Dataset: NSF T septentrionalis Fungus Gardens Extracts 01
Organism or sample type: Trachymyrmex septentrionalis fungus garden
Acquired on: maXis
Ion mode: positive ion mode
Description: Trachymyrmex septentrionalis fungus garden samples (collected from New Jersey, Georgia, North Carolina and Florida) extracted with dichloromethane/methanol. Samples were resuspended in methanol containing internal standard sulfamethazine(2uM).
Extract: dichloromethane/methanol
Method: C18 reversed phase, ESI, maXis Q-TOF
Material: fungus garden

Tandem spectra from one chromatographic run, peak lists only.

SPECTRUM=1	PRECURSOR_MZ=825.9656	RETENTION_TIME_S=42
254.9182 = 3
683.0601 = 4
753.4634 = 3
822.0083 = 4
825.9617 = 100
END

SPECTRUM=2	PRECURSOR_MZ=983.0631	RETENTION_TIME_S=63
282.0945 = 9
326.1216 = 7
373.0837 = 13
391.0418 = 11
470.9484 = 7
495.0139 = 7
628.9120 = 6
634.8990 = 9
639.0037 = 6
641.0488 = 7
646.5186 = 9
655.9999 = 7
703.9692 = 6
716.8273 = 13
735.0726 = 7
762.4274 = 8
776.9609 = 6
790.8129 = 8
806.3348 = 6
809.8285 = 8
855.5114 = 9
865.0154 = 7
872.0182 = 7
922.0070 = 100
922.0886 = 13
923.0225 = 30
944.0045 = 12
944.9793 = 12
END

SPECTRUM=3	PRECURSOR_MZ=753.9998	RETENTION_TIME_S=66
255.0449 = 11
301.9664 = 16
320.9700 = 10
322.1289 = 13
375.9215 = 8
378.2956 = 9
402.9355 = 14
409.0117 = 11
413.1663 = 9
427.0610 = 8
439.0070 = 11
511.0538 = 12
517.0535 = 12
529.2288 = 11
533.0272 = 12
539.9324 = 17
548.8739 = 10
558.9458 = 9
602.8730 = 8
611.0446 = 10
666.8887 = 9
707.1290 = 8
711.9584 = 100
712.9539 = 9
713.1498 = 8
713.9506 = 19
725.0349 = 13
746.0444 = 8
END

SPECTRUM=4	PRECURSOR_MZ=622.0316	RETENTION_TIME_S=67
194.1355 = 3
207.9930 = 7
249.1028 = 7
266.9255 = 4
269.9289 = 6
278.7541 = 4
290.9283 = 5
335.0266 = 9
336.9672 = 3
340.8716 = 6
342.0149 = 6
413.9113 = 5
423.1638 = 4
444.0506 = 11
453.0058 = 7
455.9275 = 7
455.9829 = 11
457.0706 = 2
477.0428 = 7
477.9972 = 6
501.9758 = 4
503.0933 = 8
540.0093 = 19
558.0142 = 5
563.0391 = 4
622.0288 = 100
END

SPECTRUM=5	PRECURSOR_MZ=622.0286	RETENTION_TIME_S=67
225.0072 = 7
239.0206 = 8
341.2373 = 7
362.1425 = 9
369.9770 = 7
377.0431 = 12
391.0295 = 7
391.9753 = 7
393.0763 = 9
393.9606 = 5
402.9872 = 15
403.0826 = 8
413.9711 = 13
436.8465 = 8
441.0852 = 9
458.9865 = 7
465.1592 = 6
474.0068 = 12
477.1108 = 9
487.9573 = 5
492.1171 = 6
540.0129 = 15
541.0085 = 8
553.9930 = 4
558.0125 = 11
564.1425 = 8
604.0848 = 5
622.0278 = 100
END

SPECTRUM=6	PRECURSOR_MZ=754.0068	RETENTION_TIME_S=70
236.0908 = 12
307.0032 = 10
310.9688 = 15
385.0146 = 9
452.9986 = 13
465.9476 = 10
466.9920 = 13
483.0140 = 13
488.9228 = 9
509.0363 = 11
512.8149 = 11
515.2341 = 10
516.0606 = 10
524.1246 = 7
530.8627 = 6
533.0021 = 11
553.2058 = 11
557.8671 = 13
563.9728 = 12
584.0715 = 13
612.8889 = 7
632.9210 = 8
637.8640 = 18
649.9266 = 12
658.8314 = 16
711.9533 = 100
712.8667 = 9
713.9491 = 15
END

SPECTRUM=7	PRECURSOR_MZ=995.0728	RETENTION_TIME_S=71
227.1562 = 4
286.1374 = 3
365.0026 = 5
400.7831 = 8
488.0141 = 7
529.8880 = 8
545.5972 = 12
551.0111 = 4
590.8807 = 5
600.0233 = 6
616.7975 = 4
641.4422 = 8
656.8596 = 7
661.9644 = 4
675.9594 = 13
748.1516 = 4
749.1296 = 5
759.9771 = 6
763.7473 = 8
799.9606 = 7
818.3365 = 12
850.7465 = 10
921.9276 = 7
922.0128 = 100
922.6034 = 5
923.0135 = 35
927.6426 = 5
END

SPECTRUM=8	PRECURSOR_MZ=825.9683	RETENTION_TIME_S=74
164.9232 = 8
251.0922 = 5
279.0594 = 4
374.9695 = 4
431.2022 = 5
447.9496 = 6
457.9753 = 4
461.0768 = 7
467.1413 = 7
487.2205 = 5
512.8987 = 5
541.0978 = 9
544.0585 = 8
590.9338 = 5
601.8838 = 7
603.9088 = 5
610.0068 = 4
623.6661 = 6
678.8510 = 5
689.9922 = 6
693.9284 = 5
722.0364 = 6
724.1752 = 5
745.8889 = 5
797.2415 = 5
822.0128 = 5
823.0330 = 17
825.9683 = 100
END

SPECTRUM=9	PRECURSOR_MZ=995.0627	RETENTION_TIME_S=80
283.1100 = 7
371.1714 = 14
414.4571 = 11
430.4375 = 9
437.0605 = 9
480.4893 = 6
510.9575 = 9
528.9512 = 9
532.5032 = 8
561.1303 = 8
573.0046 = 12
582.8549 = 7
611.9252 = 10
660.8585 = 7
677.4427 = 11
706.0218 = 6
717.9871 = 10
727.8813 = 10
730.9348 = 7
736.7997 = 9
773.3804 = 11
789.0930 = 10
821.4656 = 13
864.8616 = 11
887.1111 = 8
922.0048 = 100
923.0106 = 15
924.0107 = 11
END

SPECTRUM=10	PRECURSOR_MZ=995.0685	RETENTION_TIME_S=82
234.0431 = 10
235.0120 = 9
378.1556 = 11
411.1263 = 15
426.0465 = 19
430.9760 = 16
498.4948 = 12
505.2403 = 13
507.5139 = 22
546.1125 = 12
547.5413 = 13
595.1204 = 9
638.8339 = 9
720.9751 = 8
721.9501 = 11
747.7183 = 16
765.0309 = 10
782.8669 = 8
812.9067 = 14
816.9700 = 11
820.9370 = 9
838.8986 = 9
859.9727 = 15
867.9552 = 12
922.0164 = 100
923.0305 = 41
923.2483 = 8
973.9752 = 11
END

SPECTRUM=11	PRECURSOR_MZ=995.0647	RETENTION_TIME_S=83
235.1602 = 10
249.1786 = 16
359.0837 = 16
374.2292 = 8
454.9708 = 10
495.5184 = 11
611.4768 = 8
613.8165 = 11
614.9117 = 17
664.9092 = 12
692.1843 = 11
693.7320 = 5
707.9530 = 6
728.7336 = 16
753.0625 = 11
784.0697 = 9
789.9809 = 5
798.9976 = 10
804.8159 = 9
810.0087 = 8
859.0460 = 5
869.6529 = 7
916.8185 = 15
922.0139 = 100
923.0094 = 53
924.0159 = 9
970.9636 = 10
END

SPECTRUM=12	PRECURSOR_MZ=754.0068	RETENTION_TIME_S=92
271.1096 = 14
356.1364 = 20
359.0269 = 9
379.9735 = 16
409.0620 = 14
444.9928 = 22
458.9691 = 10
493.0351 = 13
495.0108 = 14
508.5183 = 8
519.4774 = 16
520.1102 = 14
521.0330 = 13
541.8966 = 11
561.9367 = 17
576.0146 = 19
583.8366 = 15
599.9720 = 11
602.9698 = 15
608.2318 = 17
619.0488 = 16
628.0453 = 10
652.8978 = 10
710.6816 = 9
711.9585 = 100
712.9614 = 24
713.9518 = 41
731.0546 = 11
END

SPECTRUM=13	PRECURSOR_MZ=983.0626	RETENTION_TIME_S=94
267.1314 = 9
300.0683 = 14
426.0228 = 8
436.1788 = 12
538.9081 = 6
548.7825 = 10
586.9547 = 14
636.0192 = 14
640.8273 = 7
663.1133 = 13
666.0794 = 11
714.5016 = 15
726.0822 = 8
749.1328 = 10
761.8863 = 7
773.8867 = 10
800.0975 = 7
820.4940 = 16
850.8322 = 8
888.9517 = 7
922.0076 = 100
922.1128 = 7
922.3325 = 11
923.0078 = 41
924.0385 = 10
939.6566 = 7
943.9761 = 16
944.4680 = 9
END

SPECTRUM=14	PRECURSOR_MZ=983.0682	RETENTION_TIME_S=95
300.0588 = 8
301.0644 = 7
340.9970 = 8
348.0611 = 8
441.0753 = 12
484.9836 = 10
510.7901 = 7
555.8144 = 7
628.1823 = 6
650.6498 = 7
667.8878 = 6
676.6873 = 8
678.0075 = 8
685.0724 = 8
754.9132 = 6
755.2238 = 8
775.1294 = 6
876.7393 = 7
881.9661 = 13
922.0078 = 100
922.0710 = 32
922.1346 = 9
923.0008 = 9
923.0358 = 19
924.0239 = 7
943.9868 = 8
944.0327 = 6
963.7391 = 6
END

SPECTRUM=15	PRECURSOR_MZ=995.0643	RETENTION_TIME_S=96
299.1564 = 8
301.0840 = 10
439.3730 = 10
456.9734 = 7
506.9991 = 8
517.9697 = 11
531.4822 = 11
566.8234 = 9
572.0659 = 9
592.8306 = 8
620.5017 = 10
631.0192 = 8
636.0183 = 14
660.8289 = 9
675.9943 = 7
683.7246 = 9
704.0880 = 8
717.9459 = 10
721.6865 = 11
721.9431 = 9
735.8080 = 15
748.9746 = 10
796.0890 = 9
827.1647 = 10
903.1655 = 12
922.0096 = 100
923.0259 = 26
924.0632 = 15
END

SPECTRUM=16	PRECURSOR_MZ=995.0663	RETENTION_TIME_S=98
366.9203 = 9
404.0392 = 18
455.3857 = 18
499.1606 = 19
533.4438 = 12
533.7874 = 6
534.7196 = 6
545.7631 = 6
550.9089 = 17
558.9218 = 11
569.0590 = 9
621.0873 = 12
625.0607 = 7
666.0065 = 17
673.0935 = 11
676.8780 = 8
746.8579 = 12
762.3022 = 12
778.7530 = 9
780.2162 = 8
819.7984 = 10
846.0728 = 6
870.5341 = 10
922.0128 = 100
923.0178 = 22
924.0306 = 8
936.0183 = 13
950.9625 = 8
END

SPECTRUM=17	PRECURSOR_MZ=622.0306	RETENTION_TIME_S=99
227.0284 = 6
263.1053 = 7
301.0471 = 8
306.0480 = 7
343.0262 = 5
348.8911 = 6
365.0233 = 5
365.1126 = 10
367.1086 = 6
367.1730 = 6
404.1019 = 10
404.1785 = 8
413.1130 = 6
415.9369 = 10
433.8687 = 6
436.8330 = 6
451.9750 = 6
452.7261 = 5
460.8852 = 5
500.0016 = 13
540.0026 = 15
540.0798 = 8
558.2447 = 5
563.1057 = 6
622.0287 = 100
END

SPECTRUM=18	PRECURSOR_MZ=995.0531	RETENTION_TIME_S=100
276.0405 = 17
349.0897 = 12
391.3306 = 11
399.1453 = 12
456.5361 = 8
539.1086 = 13
546.0186 = 15
566.7888 = 6
604.6354 = 13
608.7164 = 6
705.1629 = 7
709.1202 = 11
752.8296 = 8
789.1360 = 5
820.1509 = 5
878.7016 = 11
881.9024 = 9
885.6627 = 7
900.9816 = 4
918.1560 = 6
921.5364 = 6
922.0067 = 100
922.3352 = 6
922.7687 = 5
923.0074 = 29
923.9958 = 4
931.3382 = 5
979.9393 = 9
END

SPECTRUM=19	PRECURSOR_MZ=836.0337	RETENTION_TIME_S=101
227.0850 = 16
359.2536 = 11
403.9265 = 7
432.9992 = 15
436.8293 = 14
439.0759 = 18
447.0671 = 19
486.0060 = 17
538.7903 = 10
538.9396 = 12
540.0845 = 12
552.7739 = 7
553.2421 = 17
559.1028 = 13
596.0087 = 7
597.9442 = 15
600.8515 = 10
610.9991 = 8
617.9066 = 13
639.9263 = 10
650.3512 = 8
666.2227 = 11
671.8405 = 9
688.9914 = 11
771.9070 = 9
808.0010 = 100
808.9957 = 29
836.0367 = 58
END

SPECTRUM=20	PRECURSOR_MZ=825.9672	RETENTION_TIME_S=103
238.0043 = 6
317.0589 = 9
376.9449 = 6
391.2976 = 5
430.0613 = 5
444.8417 = 3
470.8770 = 6
500.7505 = 5
530.0281 = 6
542.9391 = 4
585.9754 = 9
627.0242 = 4
648.8021 = 4
682.9470 = 4
689.2846 = 8
693.9410 = 5
695.8855 = 2
730.0656 = 4
730.1766 = 3
742.8652 = 6
746.9961 = 2
774.9603 = 4
822.0235 = 18
823.0670 = 5
825.9692 = 100
END

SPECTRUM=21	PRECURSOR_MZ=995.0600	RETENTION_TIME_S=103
199.0986 = 10
215.1313 = 8
364.1465 = 10
368.8470 = 5
443.9049 = 8
461.9418 = 6
514.8193 = 6
548.9861 = 10
603.1250 = 8
651.0804 = 10
655.1504 = 10
690.5171 = 10
692.7054 = 12
693.1636 = 6
694.8080 = 5
703.3291 = 5
761.8660 = 7
764.9484 = 14
766.9677 = 7
775.9998 = 5
782.7245 = 6
807.1686 = 8
916.8909 = 9
922.0062 = 100
923.0179 = 16
924.0209 = 4
937.1213 = 7
969.4974 = 4
END

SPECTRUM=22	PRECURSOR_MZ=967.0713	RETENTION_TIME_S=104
227.1225 = 9
287.1502 = 11
299.0609 = 11
326.2460 = 10
341.0215 = 10
447.1583 = 11
480.4785 = 12
620.8788 = 9
655.0285 = 6
682.8894 = 10
701.8190 = 10
718.9059 = 5
722.9219 = 6
725.0677 = 8
746.8497 = 8
750.0205 = 7
778.9736 = 6
801.9462 = 6
802.8751 = 9
815.7756 = 8
876.0687 = 11
895.1625 = 8
915.1121 = 5
922.0176 = 100
923.0410 = 19
927.5034 = 5
END

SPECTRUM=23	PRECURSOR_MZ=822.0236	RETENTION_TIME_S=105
406.9747 = 9
444.8931 = 20
465.1132 = 10
491.0026 = 22
505.0056 = 9
516.9261 = 10
519.9047 = 15
544.1017 = 11
560.8911 = 5
577.0022 = 7
577.2863 = 13
592.0577 = 23
596.4682 = 18
600.9431 = 7
606.9317 = 9
621.0889 = 15
624.7668 = 14
625.8953 = 13
626.8095 = 10
652.9973 = 6
666.9236 = 11
673.9241 = 11
682.8115 = 11
726.9524 = 9
787.1221 = 8
807.1875 = 6
816.8121 = 7
822.0143 = 100
END

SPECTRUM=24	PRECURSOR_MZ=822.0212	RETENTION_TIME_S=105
416.8680 = 17
421.8700 = 15
428.0622 = 15
444.9472 = 11
453.0114 = 17
521.0475 = 17
526.9128 = 18
535.0275 = 17
551.9341 = 11
562.8376 = 12
581.9849 = 16
587.9929 = 21
604.9349 = 10
608.9544 = 15
646.6829 = 13
665.2009 = 11
671.9491 = 15
689.9900 = 11
719.0776 = 13
732.9282 = 7
742.8129 = 13
752.8436 = 15
822.0151 = 100
END

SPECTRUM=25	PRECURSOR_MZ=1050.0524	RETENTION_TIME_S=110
199.1334 = 17
458.7057 = 9
485.9604 = 19
517.9213 = 11
577.9434 = 10
589.4824 = 9
618.2031 = 10
675.9130 = 11
726.8398 = 11
758.9210 = 14
762.8227 = 9
792.9478 = 9
813.4461 = 9
816.0671 = 9
852.7775 = 11
855.8298 = 11
867.9438 = 10
883.3315 = 9
922.0089 = 100
923.0238 = 21
941.4747 = 14
943.9899 = 17
1005.9818 = 32
1006.4086 = 12
1006.9827 = 20
1029.9180 = 16
1033.9351 = 13
1047.9856 = 10
END

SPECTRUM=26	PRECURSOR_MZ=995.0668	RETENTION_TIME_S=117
267.1190 = 10
351.0032 = 13
399.0245 = 8
543.4195 = 12
554.9577 = 7
572.8257 = 13
573.9113 = 10
601.0074 = 9
606.9273 = 6
621.9170 = 11
623.2175 = 11
626.0739 = 8
650.3285 = 6
656.8166 = 7
697.0215 = 7
703.1461 = 13
734.0379 = 6
746.7545 = 9
749.0150 = 12
778.8151 = 10
802.8088 = 7
819.0090 = 8
836.9956 = 7
851.9651 = 7
904.9581 = 11
922.0135 = 100
923.0215 = 43
960.7551 = 9
END

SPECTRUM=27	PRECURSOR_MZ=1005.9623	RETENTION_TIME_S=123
173.0085 = 7
445.3973 = 14
457.3786 = 8
479.1670 = 7
496.7686 = 13
524.0844 = 7
545.5436 = 9
666.0162 = 6
724.8787 = 6
763.1127 = 7
787.8029 = 10
788.8415 = 6
808.0347 = 12
821.0581 = 6
853.9543 = 8
861.8810 = 7
871.9697 = 9
922.0067 = 10
922.0611 = 13
923.0292 = 8
924.0483 = 8
943.9918 = 100
944.2776 = 7
944.9070 = 11
944.9673 = 12
945.0171 = 13
945.0637 = 6
1005.9554 = 71
END

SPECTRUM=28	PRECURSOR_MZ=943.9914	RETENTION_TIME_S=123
259.0633 = 3
275.0844 = 2
368.9644 = 2
433.4888 = 3
436.9794 = 3
451.4882 = 6
480.1188 = 2
480.4796 = 16
480.9728 = 4
484.1017 = 3
489.4885 = 4
545.9623 = 2
588.8724 = 2
642.1066 = 3
666.8767 = 2
668.4954 = 3
678.9843 = 3
687.1859 = 3
700.9305 = 2
722.1119 = 3
729.7766 = 3
769.9883 = 3
781.3914 = 4
812.9124 = 2
869.1070 = 2
901.9915 = 4
902.0552 = 2
943.9902 = 100
END

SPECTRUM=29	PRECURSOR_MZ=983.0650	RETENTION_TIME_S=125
267.1154 = 11
324.1024 = 8
357.1497 = 11
465.9707 = 8
525.1236 = 11
532.1218 = 8
538.9026 = 9
548.1228 = 7
612.9835 = 7
631.9213 = 10
688.8469 = 9
710.9605 = 7
719.9378 = 7
731.0669 = 6
748.9935 = 7
749.0644 = 6
750.0114 = 6
779.5073 = 10
781.0445 = 5
787.0555 = 8
830.7518 = 10
843.9583 = 6
897.8314 = 6
920.2106 = 8
922.0070 = 100
923.0093 = 27
924.0708 = 7
944.0291 = 14
END

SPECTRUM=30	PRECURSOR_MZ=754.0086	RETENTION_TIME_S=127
344.9279 = 9
353.9593 = 7
386.6991 = 5
400.9214 = 6
411.9766 = 19
414.9998 = 16
440.7425 = 15
452.0736 = 10
474.0493 = 9
492.8566 = 17
525.8051 = 15
562.0158 = 8
565.0834 = 11
578.5018 = 7
588.1025 = 10
608.5137 = 9
620.8395 = 7
621.1049 = 10
643.1562 = 9
651.3160 = 10
654.8613 = 7
655.9681 = 8
697.9576 = 11
702.2120 = 7
711.9553 = 100
712.9539 = 18
713.9515 = 32
713.9882 = 17
END

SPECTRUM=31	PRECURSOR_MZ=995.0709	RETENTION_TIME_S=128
284.1599 = 10
287.1788 = 7
309.2000 = 8
411.9459 = 12
423.0635 = 12
457.0317 = 8
497.9760 = 7
530.0214 = 12
587.2591 = 5
595.0061 = 11
599.0776 = 8
611.8915 = 5
641.0203 = 7
657.9496 = 6
667.7451 = 12
676.8701 = 10
676.9757 = 10
678.9114 = 16
699.8982 = 6
726.8137 = 10
749.8544 = 8
800.9207 = 7
812.9835 = 5
843.6631 = 8
922.0146 = 100
924.0315 = 5
924.5957 = 5
939.1953 = 5
END

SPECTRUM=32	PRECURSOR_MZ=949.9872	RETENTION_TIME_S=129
376.9449 = 15
424.9352 = 19
480.4918 = 15
480.9799 = 14
498.4773 = 12
507.5043 = 14
554.3416 = 16
589.0284 = 18
597.9094 = 13
656.5880 = 14
705.1063 = 19
707.8706 = 18
765.1212 = 12
793.7413 = 14
796.9592 = 16
815.1344 = 13
820.8054 = 12
821.4060 = 13
838.8779 = 14
901.9941 = 14
902.4105 = 15
922.0151 = 100
940.9898 = 44
941.5041 = 13
945.0084 = 40
946.0190 = 45
947.0146 = 15
949.9990 = 17
END

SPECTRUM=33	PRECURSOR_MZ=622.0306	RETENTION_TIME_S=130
257.0315 = 8
271.9908 = 11
291.9422 = 11
308.0713 = 12
317.0311 = 8
319.1892 = 13
325.1900 = 5
335.9946 = 10
344.2433 = 8
383.8991 = 9
384.9235 = 5
393.9628 = 6
404.9851 = 7
415.9715 = 6
433.2097 = 8
441.1010 = 9
468.8210 = 7
470.9366 = 6
484.7883 = 8
496.7527 = 8
499.1065 = 10
501.1961 = 7
529.1041 = 7
539.9990 = 31
542.0043 = 7
546.8743 = 6
558.0142 = 8
622.0291 = 100
END

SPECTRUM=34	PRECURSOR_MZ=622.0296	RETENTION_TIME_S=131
207.9614 = 11
289.9389 = 13
333.1163 = 11
343.1371 = 17
349.9651 = 10
354.1035 = 14
373.9663 = 14
386.0990 = 14
392.8961 = 14
393.9669 = 8
415.0874 = 10
444.0653 = 11
445.1075 = 10
479.5225 = 6
494.0706 = 9
540.0027 = 5
558.0270 = 8
576.0532 = 6
622.0289 = 100
END

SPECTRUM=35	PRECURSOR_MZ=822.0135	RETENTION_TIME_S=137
237.1005 = 19
269.0611 = 13
304.0847 = 15
458.9834 = 11
480.9629 = 16
489.0442 = 15
494.9006 = 17
498.9771 = 11
504.0424 = 10
504.9607 = 23
532.6030 = 12
542.8987 = 11
581.9207 = 15
605.2249 = 13
609.1411 = 11
615.9326 = 8
692.3846 = 8
693.9966 = 12
697.0669 = 8
729.0648 = 13
790.0023 = 14
800.9807 = 11
822.0128 = 100
END

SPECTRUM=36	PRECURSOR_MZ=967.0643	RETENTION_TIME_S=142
241.0879 = 15
301.0613 = 11
303.0731 = 14
355.0097 = 15
370.0627 = 15
425.1421 = 10
489.5011 = 22
489.9489 = 14
569.1957 = 13
571.0798 = 16
583.0699 = 10
589.1771 = 12
634.9611 = 16
636.0851 = 13
640.9786 = 10
653.2394 = 14
669.0582 = 9
688.0226 = 16
690.8758 = 20
699.6495 = 12
740.4808 = 19
747.7712 = 10
785.1022 = 22
823.7969 = 20
838.8901 = 17
922.0065 = 100
922.9885 = 15
953.6765 = 13
END

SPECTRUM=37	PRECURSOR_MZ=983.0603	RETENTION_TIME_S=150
175.0295 = 11
253.1159 = 10
284.0432 = 15
301.0724 = 29
383.1649 = 9
421.1195 = 13
453.1997 = 13
500.4514 = 11
509.1507 = 11
519.6674 = 10
526.9549 = 12
528.0034 = 13
540.1609 = 11
554.9923 = 14
569.8750 = 14
609.1467 = 9
627.1165 = 12
637.9470 = 10
681.8311 = 11
687.1267 = 10
704.0562 = 10
740.4283 = 11
753.9938 = 14
922.0049 = 100
922.0895 = 17
923.0197 = 41
943.9998 = 15
944.9692 = 10
END

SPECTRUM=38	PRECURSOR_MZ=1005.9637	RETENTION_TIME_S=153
249.1251 = 18
301.0681 = 16
301.9394 = 13
307.0898 = 11
441.0935 = 15
452.9731 = 12
465.1188 = 11
489.2362 = 14
508.0290 = 12
529.0045 = 14
535.1397 = 11
543.1218 = 13
593.2316 = 16
603.9405 = 15
630.9885 = 13
631.9025 = 12
637.2739 = 12
648.1623 = 13
649.0207 = 14
694.0201 = 14
713.0767 = 13
717.0804 = 11
796.0525 = 16
881.9550 = 18
943.9865 = 49
944.9929 = 13
986.2183 = 15
1005.9575 = 100
END

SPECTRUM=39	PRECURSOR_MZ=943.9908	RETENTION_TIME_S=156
301.0792 = 9
333.1331 = 12
408.8525 = 10
409.1903 = 24
460.9537 = 13
470.0467 = 12
498.4850 = 11
507.4937 = 9
536.0142 = 10
596.5188 = 13
607.0961 = 9
609.0369 = 9
619.0835 = 10
630.2142 = 9
631.0242 = 10
650.9341 = 10
676.0549 = 9
698.5667 = 9
704.2369 = 16
739.4008 = 9
740.0664 = 12
787.1951 = 9
868.9454 = 10
889.5729 = 11
901.9750 = 10
902.0714 = 11
921.9877 = 10
943.9943 = 100
END

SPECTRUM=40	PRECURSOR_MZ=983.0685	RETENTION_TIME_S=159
301.0779 = 16
313.1171 = 12
452.1210 = 13
460.1855 = 12
483.0389 = 12
514.0701 = 15
521.7454 = 12
527.1099 = 12
530.8034 = 15
539.0294 = 17
539.9929 = 12
583.1939 = 12
592.0650 = 11
633.1116 = 12
654.4753 = 17
658.5676 = 11
668.8738 = 12
708.1949 = 10
715.6558 = 11
725.1583 = 14
729.0549 = 13
740.0299 = 13
743.1226 = 17
808.0883 = 16
815.1983 = 15
877.2881 = 11
922.0110 = 100
923.0169 = 28
END

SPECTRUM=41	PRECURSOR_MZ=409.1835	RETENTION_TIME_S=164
194.1175 = 8
202.8957 = 8
203.0500 = 14
205.0578 = 8
217.0343 = 12
226.1179 = 17
229.1348 = 8
231.0996 = 10
235.0248 = 14
239.0679 = 15
247.0248 = 15
254.9233 = 18
258.0374 = 16
267.1143 = 14
279.0462 = 6
282.0141 = 11
283.1195 = 17
309.1459 = 11
313.0206 = 11
316.9828 = 13
324.0852 = 11
337.2039 = 9
359.0255 = 16
360.9187 = 14
369.2668 = 8
373.1705 = 12
409.1826 = 100
END

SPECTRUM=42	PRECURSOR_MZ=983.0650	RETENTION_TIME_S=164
241.0710 = 10
337.1223 = 6
359.1606 = 7
367.2095 = 11
402.1363 = 8
408.1491 = 11
409.1816 = 21
410.1947 = 11
425.1425 = 8
466.0094 = 7
484.9868 = 7
528.1724 = 8
532.0544 = 7
533.1199 = 7
533.2534 = 6
634.1691 = 7
641.5406 = 11
644.1765 = 8
664.9638 = 6
686.9545 = 7
745.0151 = 7
787.0882 = 7
798.1185 = 6
909.9023 = 7
922.0095 = 100
923.0195 = 32
924.0165 = 12
944.0605 = 7
END

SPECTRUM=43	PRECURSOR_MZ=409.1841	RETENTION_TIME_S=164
165.0160 = 15
193.0173 = 12
210.1030 = 13
229.1192 = 31
230.1256 = 11
245.1244 = 5
247.0140 = 9
253.0700 = 13
255.1401 = 13
255.2145 = 9
283.0144 = 11
286.0232 = 14
286.0682 = 6
287.0660 = 11
305.0680 = 8
307.0664 = 7
307.1073 = 9
317.0782 = 17
321.1467 = 5
333.0521 = 6
334.9176 = 9
348.0342 = 14
349.0220 = 8
350.1848 = 12
376.1159 = 13
390.2483 = 8
393.1979 = 10
409.1795 = 100
END

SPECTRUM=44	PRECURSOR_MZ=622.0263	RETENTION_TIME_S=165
211.1025 = 10
229.1358 = 14
249.0644 = 6
252.9814 = 7
310.8643 = 10
323.1449 = 6
340.0617 = 11
341.0760 = 8
351.0095 = 9
364.1518 = 7
367.0992 = 7
371.1684 = 16
393.9911 = 7
395.4430 = 8
404.2089 = 7
435.0155 = 8
439.0630 = 6
451.1239 = 10
457.9762 = 6
467.1429 = 6
476.0006 = 8
514.2797 = 7
540.0006 = 8
558.0022 = 8
596.2119 = 6
602.0272 = 12
603.3077 = 8
622.0256 = 100
END

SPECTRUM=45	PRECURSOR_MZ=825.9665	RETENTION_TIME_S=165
243.0092 = 8
341.1512 = 9
373.1280 = 8
378.9718 = 16
399.1330 = 11
404.1659 = 14
438.0856 = 9
464.1279 = 12
500.0756 = 12
511.0023 = 11
542.1632 = 12
558.1138 = 13
574.9577 = 14
586.8352 = 12
587.1575 = 8
635.0875 = 8
701.1784 = 11
718.1389 = 9
725.0143 = 7
751.0006 = 7
754.0743 = 12
782.0775 = 8
782.1196 = 10
822.0049 = 15
822.0502 = 10
823.0608 = 11
824.0399 = 9
825.9649 = 100
END

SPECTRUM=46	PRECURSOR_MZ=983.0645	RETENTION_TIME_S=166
241.1434 = 9
327.1737 = 15
410.1328 = 13
427.1100 = 10
436.1208 = 9
437.0394 = 14
471.1600 = 16
532.8749 = 13
572.0865 = 10
584.0840 = 12
600.8475 = 11
604.0193 = 11
624.0492 = 9
670.9551 = 11
671.5864 = 19
678.2394 = 11
726.9830 = 10
748.1714 = 14
758.9985 = 10
810.1549 = 11
848.0386 = 11
921.2200 = 11
922.0141 = 100
922.1582 = 13
923.0039 = 17
923.2369 = 11
924.0176 = 11
979.9802 = 9
END

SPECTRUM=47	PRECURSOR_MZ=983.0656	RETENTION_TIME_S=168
268.1632 = 10
285.0330 = 10
295.1204 = 11
295.1495 = 11
320.0399 = 17
355.0653 = 9
408.0206 = 9
429.1147 = 13
430.0916 = 10
442.1040 = 11
467.0761 = 13
528.1757 = 9
573.0489 = 9
604.6156 = 11
609.5421 = 12
616.2388 = 16
619.1658 = 17
635.1805 = 9
640.5630 = 18
642.5560 = 11
642.7154 = 8
657.5888 = 10
683.9685 = 12
686.3760 = 11
703.7125 = 10
786.1210 = 8
922.0074 = 100
943.9714 = 12
END

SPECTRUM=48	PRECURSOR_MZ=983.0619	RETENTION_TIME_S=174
279.9906 = 13
354.9482 = 11
368.2022 = 11
422.1373 = 11
422.9749 = 11
440.1189 = 12
480.9995 = 11
521.0489 = 14
608.1768 = 11
613.0577 = 12
623.0817 = 13
642.3698 = 16
675.7024 = 12
704.5377 = 11
711.8799 = 18
720.8093 = 11
727.0319 = 11
740.0007 = 11
743.1120 = 11
761.0731 = 14
762.5954 = 14
813.9362 = 12
922.0103 = 100
922.2070 = 11
922.9951 = 28
923.9980 = 11
940.9989 = 18
946.2368 = 12
END

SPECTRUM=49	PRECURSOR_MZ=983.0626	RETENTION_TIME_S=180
227.0246 = 13
315.1360 = 16
318.0628 = 12
379.0833 = 17
380.2159 = 13
399.1014 = 13
415.1901 = 14
421.1528 = 19
429.1989 = 13
440.1637 = 17
452.9855 = 12
499.9368 = 13
562.8774 = 15
568.0686 = 14
594.1479 = 12
607.5770 = 17
635.0714 = 12
643.0831 = 22
670.9738 = 14
675.1638 = 16
680.9944 = 13
702.8663 = 14
764.0941 = 12
811.6364 = 14
922.0153 = 100
923.0424 = 20
924.0013 = 14
932.3890 = 14
END

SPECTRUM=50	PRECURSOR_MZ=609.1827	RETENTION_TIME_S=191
180.0741 = 12
186.9384 = 14
217.0515 = 12
248.0672 = 16
292.8315 = 12
297.0764 = 17
297.2111 = 13
298.0844 = 11
323.0883 = 13
327.0851 = 100
337.0753 = 15
337.1037 = 12
351.0874 = 21
352.0852 = 12
366.1012 = 11
378.0481 = 15
393.0930 = 15
395.6759 = 18
411.1263 = 13
418.0865 = 11
429.1544 = 12
440.0724 = 15
456.1866 = 13
465.9974 = 13
479.1237 = 11
489.1544 = 14
515.0692 = 15
516.6777 = 19
END

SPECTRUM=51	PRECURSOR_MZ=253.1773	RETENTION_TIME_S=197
180.9222 = 11
181.0753 = 31
181.0984 = 12
195.0958 = 19
196.1428 = 21
209.1366 = 12
223.0865 = 100
223.2547 = 16
251.0749 = 8
END
